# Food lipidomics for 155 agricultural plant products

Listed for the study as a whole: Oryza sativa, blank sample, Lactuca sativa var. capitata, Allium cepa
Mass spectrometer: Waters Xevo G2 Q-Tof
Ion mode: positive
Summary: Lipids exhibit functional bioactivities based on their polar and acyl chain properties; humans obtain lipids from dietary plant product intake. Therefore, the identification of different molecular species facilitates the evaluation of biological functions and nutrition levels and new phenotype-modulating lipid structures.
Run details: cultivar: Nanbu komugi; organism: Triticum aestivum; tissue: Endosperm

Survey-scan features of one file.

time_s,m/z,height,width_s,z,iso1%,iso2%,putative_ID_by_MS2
333,569.515,2.0e3,11,-,-,-,
334,551.503,1.4e4,6,1,36,-,
334,627.570,2.0e3,12,-,-,-,
335,617.510,1.2e4,7,1,41,7,
335,633.486,5.7e3,7,1,32,20,
335,595.529,5.3e3,11,1,31,-,
335,626.583,3.5e3,9,-,-,-,
335,1186.017,3.2e3,5,-,-,-,
335,339.286,2.0e3,8,-,-,-,
335,656.616,2.0e3,7,-,-,-,
336,612.556,1.3e5,8,1,45,10,DG 34:1; C37H70O5 [M+NH4]+
336,682.624,4.0e3,7,-,-,-,
338,994.763,6.1e3,8,1,41,-,
338,653.585,4.0e3,8,1,51,-,
338,842.661,2.1e3,10,-,-,-,
338,121.124,1.9e3,20,-,-,-,
339,976.733,4.8e3,6,1,74,-,
341,1019.775,1.9e5,7,1,67,25,
341,1002.748,8.6e4,7,1,64,22,
341,577.517,1.5e4,8,-,-,-,
343,1024.734,1.4e4,9,1,58,22,
343,1040.706,3.6e3,9,1,57,29,
345,638.572,4.5e4,14,1,45,11,DG 36:2; C39H72O5 [M+NH4]+
346,659.503,3.1e3,8,1,25,-,
346,764.640,2.7e3,7,1,59,-,
346,652.587,2.1e3,9,-,-,-,
348,828.690,4.0e3,7,1,50,-,
348,679.597,1.8e3,13,1,67,-,
348,643.527,5.0e3,10,1,57,12,
348,665.590,3.2e3,10,-,-,-,
348,227.129,1.9e3,17,-,-,-,
349,1050.777,6.0e3,7,1,77,26,
349,593.600,5.7e3,5,1,51,12,
349,603.535,3.5e3,5,-,-,-,
349,670.635,2.6e3,4,-,-,-,
350,666.640,4.2e3,4,1,39,-,
351,664.588,7.3e3,10,-,-,-,
351,854.686,3.2e3,7,-,-,-,
353,1000.735,1.2e4,7,1,66,-,
353,1016.709,3.7e3,9,1,58,-,
353,575.505,2.0e3,11,-,-,-,
354,995.779,1.9e5,6,1,62,23,
354,978.753,1.0e5,6,1,65,20,C57H105NO9P+
354,682.634,4.3e3,5,1,52,-,
354,1036.806,3.7e3,8,1,69,-,
356,928.754,4.9e3,10,1,61,-,
357,1021.794,7.1e4,8,1,64,23,
357,1004.768,3.5e4,9,1,58,22,
362,842.687,8.0e3,7,1,57,-,
363,1026.771,5.1e4,6,1,64,23,
363,1031.730,5.9e3,8,-,-,-,
364,1032.746,2.3e3,10,-,-,-,
364,579.536,2.2e3,4,1,42,-,
364,392.288,2.6e3,81,1,23,-,
365,684.649,1.2e4,5,1,54,-,
365,517.296,7.8e3,6,1,41,-,
365,614.573,5.0e3,6,1,56,16,
365,971.785,5.0e3,6,1,68,-,
365,954.750,3.4e3,6,1,63,-,
366,519.297,9.3e3,7,-,-,-,
366,640.588,7.6e3,10,1,44,-,
366,830.684,3.4e3,5,1,60,-,
366,870.696,1.9e3,6,1,71,-,
367,1052.789,3.5e3,7,-,-,-,
367,930.776,1.3e4,6,1,58,19,C57H104NO8+
367,935.723,2.0e3,9,-,-,-,
368,935.735,2.3e3,7,1,83,-,
369,419.314,3.6e3,26,-,-,-,
369,904.761,3.3e3,10,-,-,-,
369,696.651,3.1e3,5,-,-,-,
371,997.794,4.7e4,7,1,59,22,
371,856.703,3.8e4,7,1,60,19,C53H94NO7+
371,980.769,2.6e4,8,1,66,19,
371,861.658,3.5e3,8,1,55,-,
371,1046.786,2.3e3,7,-,-,-,
373,1072.797,4.4e3,7,1,68,-,
373,905.765,1.9e3,10,-,-,-,
375,1002.764,1.3e4,10,1,62,28,
375,818.687,1.3e4,7,1,58,16,
375,1023.806,1.1e4,10,1,81,28,
375,823.643,2.6e3,6,1,60,-,
377,1006.781,5.6e3,10,-,-,-,
377,279.160,2.6e3,26,-,-,-,
378,228.199,2.3e3,3,-,-,-,
378,884.727,2.1e3,11,1,55,43,
378,666.606,2.7e3,16,-,-,-,
380,1028.782,1.3e4,7,1,74,23,
380,1033.749,2.0e3,6,-,-,-,
380,668.654,8.2e3,5,1,47,11,
380,1024.812,3.9e3,4,-,-,-,
380,698.665,3.3e3,6,1,44,-,
382,906.774,9.1e3,6,1,56,-,
383,1196.877,4.4e3,7,1,74,31,
383,1022.786,2.0e3,4,-,-,-,
383,820.700,1.8e3,7,1,78,-,
383,910.748,8.4e3,8,1,88,-,
383,853.635,1.9e3,8,-,-,-,
384,832.701,5.5e4,6,1,56,17,Sitoindoside I; C51H90O7 [M+NH4]+
385,837.656,8.7e3,7,1,59,18,
386,1048.800,1.2e4,6,1,71,25,
386,932.794,3.4e3,5,1,79,25,
386,1056.786,1.8e3,6,-,-,-,
389,912.761,7.0e3,6,1,61,19,
389,1053.751,2.7e3,7,-,-,-,
389,1074.806,2.5e3,3,-,-,-,
389,392.288,2.6e3,19,-,-,-,
389,982.783,1.9e3,7,-,-,-,
390,999.809,2.6e3,7,-,-,-,
390,863.674,2.2e3,4,1,61,29,
390,954.795,2.1e3,6,1,54,-,
390,1075.816,1.9e3,3,1,30,-,
390,858.718,5.9e3,5,1,57,25,
390,1004.780,2.0e3,3,-,-,-,
391,835.722,2.1e3,5,-,-,-,
392,928.750,2.4e3,6,-,-,-,
392,834.719,3.4e3,5,-,-,-,
392,228.197,2.3e3,27,-,-,-,
392,121.123,1.9e3,14,-,-,-,
393,891.704,3.1e3,5,1,44,23,
393,149.932,2.3e3,60,-,-,-,
394,886.749,2.9e4,6,1,63,-,
394,928.769,3.7e3,5,1,63,-,
395,1172.876,2.5e3,6,1,63,-,
396,908.730,4.3e3,8,1,78,18,
396,1056.807,7.7e3,5,1,78,-,
396,927.774,2.2e3,7,-,-,-,
397,1061.762,2.2e3,4,1,89,-,
398,953.789,2.9e3,6,1,69,41,
398,898.715,2.3e3,4,-,-,-,
398,882.770,2.1e3,4,-,-,-,
399,912.764,3.4e4,6,1,64,-,C57H102NO7+
399,1024.802,6.1e3,6,1,77,26,
399,917.721,2.9e3,4,1,84,41,
399,1029.758,2.8e3,4,1,90,-,
399,933.697,1.9e3,7,1,44,-,
400,877.730,2.0e3,4,-,-,-,
401,1059.826,3.6e3,6,1,40,-,
402,885.733,5.0e3,5,-,-,-,
403,1050.818,3.5e3,6,-,-,-,
403,884.734,8.2e3,6,1,58,-,
404,1051.828,3.3e3,6,1,44,20,
404,147.932,2.7e3,55,-,-,-,
404,227.129,2.0e3,18,-,-,-,
406,279.161,2.6e3,12,1,32,-,
406,129.103,1.9e3,8,-,-,-,
407,427.378,2.1e3,47,-,-,-,
408,694.634,3.8e3,7,-,-,-,
408,1037.764,3.8e3,6,1,68,26,
409,1032.808,1.2e4,6,1,63,-,
410,862.750,8.3e3,7,1,61,12,
410,909.697,3.6e3,7,-,-,-,
410,903.780,3.4e3,6,-,-,-,
410,904.768,2.6e3,9,-,-,-,
411,888.765,1.6e5,7,1,62,22,C55H98O7 [M+NH4]+
411,893.722,8.3e3,7,1,62,16,
411,902.786,2.8e3,10,-,-,-,
411,871.738,2.4e3,6,-,-,-,
413,929.791,1.0e4,7,1,71,-,C57H105N2O7+
413,1034.817,5.6e3,10,-,-,-,
413,872.743,2.1e3,11,-,-,-,
413,861.734,2.1e3,12,-,-,-,
414,1058.823,6.5e4,7,1,79,29,
414,910.747,2.9e4,8,1,57,22,
414,951.774,2.4e3,8,1,64,-,
414,1035.838,2.3e3,8,-,-,-,
415,1063.781,9.0e3,7,1,65,24,
415,1079.748,2.5e3,7,1,41,-,
417,860.733,2.4e3,11,-,-,-,
417,228.196,2.4e3,33,-,-,-,
417,917.795,2.4e3,9,1,42,-,
418,914.780,1.6e4,7,1,66,-,
420,886.748,4.3e4,7,1,63,-,C53H101NNaO7+
420,927.772,4.6e3,6,1,54,-,
420,891.704,3.7e3,5,1,56,-,
425,1034.819,1.9e5,8,1,68,27,
425,1039.777,1.4e4,8,1,64,23,
425,1055.744,3.9e3,9,-,-,-,
425,1075.844,1.8e3,10,-,-,-,
426,864.761,1.2e5,8,1,55,18,TG 50:2;O; C53H98O7 [M+NH4]+
426,905.788,1.0e4,6,1,73,24,
426,847.739,3.0e3,6,1,61,20,
426,869.726,2.3e3,13,-,-,-,
428,1079.866,4.9e3,9,1,62,-,
428,931.796,3.8e3,8,1,76,44,
430,912.761,8.1e4,8,1,64,22,
430,890.778,7.0e4,8,1,61,23,
430,1060.834,2.0e4,9,1,69,34,
430,953.789,7.0e3,8,1,62,-,
433,1065.786,3.9e3,7,-,-,-,
433,1066.803,2.4e3,7,-,-,-,
434,903.769,2.7e3,5,-,-,-,
435,862.745,2.9e4,5,1,59,-,C53H100NO7+
437,722.663,2.4e3,10,-,-,-,
438,917.797,2.6e3,14,-,-,-,
439,638.583,4.5e3,5,1,43,14,
440,1010.820,2.3e4,6,1,64,22,
440,1015.772,6.5e3,6,1,63,-,
441,812.652,4.4e4,6,1,60,22,
441,853.679,3.9e3,6,1,82,-,
444,1036.835,3.6e4,7,1,70,25,
444,866.777,2.0e4,6,1,53,18,C53H104NO7+
444,1041.789,6.7e3,7,-,-,-,
444,690.582,2.9e3,5,1,42,-,
444,1043.787,1.9e3,6,-,-,-,
445,888.762,6.6e4,7,1,62,24,C53H103NNaO7+
445,929.789,6.7e3,8,1,70,26,
445,893.715,2.9e3,11,1,77,-,
445,909.689,2.0e3,9,-,-,-,
445,902.772,2.0e3,5,-,-,-,
448,914.778,3.9e4,7,1,64,24,C57H104NO7+
448,892.794,1.6e4,8,1,58,-,
448,919.732,3.0e3,7,1,66,23,
449,1062.851,9.5e3,6,1,72,28,
450,955.802,3.3e3,7,1,82,-,
450,1067.823,2.6e3,7,-,-,-,
451,944.756,2.7e3,7,-,-,-,
452,840.707,3.4e3,4,1,56,-,
453,1107.904,3.5e3,5,1,61,23,
453,228.197,2.5e3,14,-,-,-,
454,918.807,2.7e3,5,1,63,-,
454,892.732,2.0e3,2,-,-,-,C57H98NO6+
455,866.724,5.0e3,5,1,61,27,
456,419.315,4.6e3,104,1,32,-,
456,427.378,1.9e3,24,-,-,-,
457,614.586,6.2e3,4,1,39,-,
457,1012.837,3.8e3,3,-,-,-,
458,906.783,2.0e3,4,-,-,-,
459,817.705,2.0e3,4,1,36,-,
459,640.600,6.7e3,5,1,53,-,
460,864.762,8.6e3,6,1,58,22,
460,920.761,4.2e3,7,-,-,-,
460,907.758,2.1e3,5,-,-,-,
460,892.737,1.8e5,6,1,63,21,TG 54:8; C57H94O6 [M+NH4]+
460,933.765,9.7e3,6,1,82,-,
460,1039.853,2.8e3,4,-,-,-,
460,962.779,2.1e3,5,-,-,-,
461,897.691,1.1e4,5,1,53,-,
461,913.666,5.4e3,6,1,59,27,
461,963.778,2.5e3,5,1,38,-,
461,1008.819,2.2e3,5,1,40,26,
462,906.759,3.4e3,6,-,-,-,
463,890.781,1.6e4,6,1,60,-,
463,1038.850,2.9e3,7,-,-,-,
464,854.728,5.0e3,4,1,52,22,
464,921.768,2.7e3,7,-,-,-,
466,916.798,1.1e4,7,1,58,-,
467,880.740,4.0e3,5,1,72,-,
467,1064.864,2.6e3,6,1,54,-,
467,750.697,2.4e3,6,1,75,-,
467,842.722,1.1e4,6,1,57,20,C53H96NO6+
467,392.288,2.8e3,85,-,-,-,
467,921.755,2.5e3,5,-,-,-,
468,279.160,1.9e3,34,1,21,-,
470,228.198,1.9e3,8,1,15,-,
471,873.690,3.2e3,7,1,53,-,
471,889.671,1.9e3,6,-,-,-,
472,836.655,2.0e3,6,-,-,-,
472,873.703,3.5e3,11,1,47,-,
472,942.815,2.7e3,5,1,61,-,
474,868.740,5.6e4,10,1,64,20,TG 52:6; C55H94O6 [M+NH4]+
477,894.755,1.4e6,6,1,60,19,
477,935.783,5.2e4,6,1,73,24,
477,922.786,7.9e3,10,1,63,-,
477,908.769,6.7e3,10,1,81,35,
477,1010.838,4.7e3,7,-,-,-,
477,964.804,4.5e3,9,-,-,-,
477,965.796,3.6e3,9,1,51,-,
477,983.637,2.1e3,6,-,-,-,
479,899.714,1.5e4,10,1,52,17,
479,915.685,7.4e3,10,1,57,26,
481,856.739,3.2e4,8,1,65,22,TG 51:5; C54H94O6 [M+NH4]+
482,882.756,2.3e4,5,1,60,-,TG 53:6; C56H96O6 [M+NH4]+
484,818.724,3.7e3,8,1,45,-,
485,844.740,5.7e4,7,1,62,22,TG 50:4; C53H94O6 [M+NH4]+
485,849.694,5.1e3,5,-,-,-,
485,886.771,3.3e3,5,-,-,-,
486,706.653,2.5e3,10,-,-,-,
488,768.706,3.0e3,8,1,38,-,
488,875.711,1.0e4,9,1,64,22,
488,891.682,4.7e3,5,-,-,-,
490,911.783,2.7e4,9,1,64,-,C57H103N2O6+
490,986.831,2.6e3,9,1,43,-,
490,941.801,2.0e3,10,1,53,-,
490,914.789,1.9e3,11,-,-,-,
493,870.754,5.9e5,9,1,60,20,TG 52:5; C55H96O6 [M+NH4]+
495,896.770,3.7e6,8,1,64,19,TG 54:6; C57H98O6 [M+NH4]+
495,937.796,8.7e4,10,1,66,23,C59H105N2O6+
495,897.659,5.5e4,10,-,-,-,
495,910.785,6.4e3,13,-,-,-,
495,1012.853,6.2e3,13,1,84,-,
495,985.640,5.8e3,8,-,-,-,
495,987.641,5.3e3,10,-,-,-,
495,1027.873,2.9e3,10,-,-,-,
495,879.749,2.3e3,10,-,-,-,
497,924.797,8.5e3,12,1,51,20,
497,832.737,7.6e3,8,1,52,-,
497,966.812,4.6e3,10,1,88,-,
497,952.818,3.4e3,15,-,-,-,
498,858.753,4.1e4,8,1,58,19,TG 51:4; C54H96O6 [M+NH4]+
498,901.727,1.1e4,14,1,69,-,
498,917.702,4.8e3,15,1,84,31,
500,884.770,2.8e4,11,1,61,-,C56H102NO6+
500,820.738,2.2e4,8,1,53,-,C51H98NO6+
502,923.788,7.3e3,7,-,-,-,
502,391.284,6.4e3,11,-,-,-,
502,419.315,3.0e3,11,-,-,-,
502,782.724,2.4e3,15,-,-,-,
505,888.800,3.3e3,8,-,-,-,
505,682.646,2.1e3,9,-,-,-,
506,846.754,9.6e4,10,1,59,18,TG 50:3; C53H96O6 [M+NH4]+
506,877.726,1.2e4,8,1,61,-,
506,887.784,6.9e3,12,-,-,-,
506,894.701,3.5e3,8,1,46,-,
509,872.769,3.6e6,9,1,61,18,
509,913.795,7.9e4,9,1,68,24,
509,873.655,5.1e4,7,-,-,-,
509,873.095,2.6e4,5,-,-,-,
509,875.100,2.6e4,5,-,-,-,
509,873.911,1.9e4,9,-,-,-,
509,989.855,5.3e3,13,1,28,-,
509,963.641,4.6e3,9,-,-,-,
509,961.637,4.6e3,7,-,-,-,
511,1002.866,4.4e3,7,1,84,-,
511,873.420,4.2e3,9,-,-,-,
511,928.820,3.0e3,20,-,-,-,
515,898.784,2.7e6,9,1,61,18,TG 54:5; C57H100O6 [M+NH4]+
515,939.810,6.6e4,12,1,68,21,C59H107N2O6+
515,899.673,3.5e4,11,-,-,-,
515,834.754,8.7e3,10,1,69,-,
515,987.657,4.5e3,9,-,-,-,
515,1028.880,3.9e3,9,-,-,-,
515,1015.870,3.6e3,7,1,30,-,
517,860.768,2.5e4,10,1,58,-,TG 51:3; C54H98O6 [M+NH4]+
519,903.740,1.2e4,8,1,57,-,
519,919.717,4.6e3,9,1,64,-,
521,924.799,7.8e4,9,1,63,23,TG 56:6; C59H102O6 [M+NH4]+
521,822.753,9.5e3,9,1,60,17,
521,966.827,3.5e3,11,1,38,105,
521,965.830,3.4e3,9,-,-,-,
521,419.312,3.2e3,17,1,38,-,
521,945.729,1.9e3,7,-,-,-,
523,886.784,3.9e4,9,1,59,24,TG 53:4; C56H100O6 [M+NH4]+
524,853.725,1.2e4,9,-,-,-,
524,862.776,6.3e3,15,-,-,-,
526,848.768,1.5e6,7,1,56,18,TG 50:2; C53H98O6 [M+NH4]+
526,889.794,5.1e4,7,1,65,23,C55H105N2O6+
526,964.852,4.6e3,7,-,-,-,
526,919.810,3.6e3,7,-,-,-,
526,978.871,3.5e3,9,-,-,-,
528,912.800,8.0e3,13,-,-,-,
530,874.784,2.2e6,9,1,58,18,
530,915.811,5.4e4,11,1,66,23,C57H107N2O6+
530,990.868,4.1e3,10,-,-,-,
530,895.714,3.3e3,11,-,-,-,
530,965.648,2.4e3,6,-,-,-,
530,1005.886,2.3e3,11,-,-,-,
535,900.800,1.5e6,10,1,60,19,
535,836.766,4.4e3,10,1,57,19,
537,941.827,4.0e4,10,1,74,30,
537,1016.882,4.7e3,12,-,-,-,
537,971.845,3.0e3,10,-,-,-,
538,906.760,6.2e3,10,-,-,-,
538,921.731,4.7e3,10,1,59,-,
538,970.845,3.1e3,10,-,-,-,
540,926.816,2.9e5,8,1,68,24,TG 56:5; C59H104O6 [M+NH4]+
540,862.786,1.8e4,10,1,64,18,C54H104NO6+
540,968.849,9.6e3,10,-,-,-,
542,931.773,8.9e3,8,-,-,-,
542,954.843,2.5e3,14,-,-,-,
542,940.829,2.2e3,8,-,-,-,
545,824.771,3.1e4,10,1,58,-,
545,888.802,2.3e4,10,1,66,21,C56H106NO6+
546,865.802,3.4e3,6,1,37,-,
548,850.787,3.6e5,7,1,59,19,
548,891.814,1.9e4,9,1,69,24,
548,855.743,1.1e4,7,1,44,-,
548,952.838,6.3e3,10,1,69,-,
548,678.619,2.3e3,13,1,35,-,
550,992.894,2.9e3,12,-,-,-,
550,876.654,2.8e3,12,-,-,-,
552,876.803,7.9e5,10,1,59,20,TG 52:2; C55H102O6 [M+NH4]+
552,917.830,2.9e4,10,1,67,26,C57H109N2O6+
552,914.818,9.0e3,9,-,-,-,
552,993.888,3.2e3,8,1,29,-,
552,1006.901,2.9e3,10,-,-,-,
552,932.828,2.1e3,9,1,44,-,
554,881.760,1.1e4,12,1,62,-,
554,898.742,2.5e3,13,-,-,-,
554,940.837,2.4e3,12,1,57,-,
556,916.835,4.7e3,15,-,-,-,
558,902.818,5.4e5,10,1,61,21,TG 54:3; C57H104O6 [M+NH4]+
558,943.845,1.9e4,11,1,75,28,C59H111N2O6+
558,923.754,3.8e3,9,1,85,-,
558,1018.899,2.5e3,10,-,-,-,
560,907.772,1.0e4,11,1,59,18,
560,693.639,4.7e3,9,-,-,-,
560,973.864,2.4e3,11,1,36,-,
562,928.833,1.4e5,10,1,68,24,TG 56:4; C59H106O6 [M+NH4]+
562,972.876,2.9e3,12,-,-,-,
563,969.858,7.0e3,12,1,70,27,
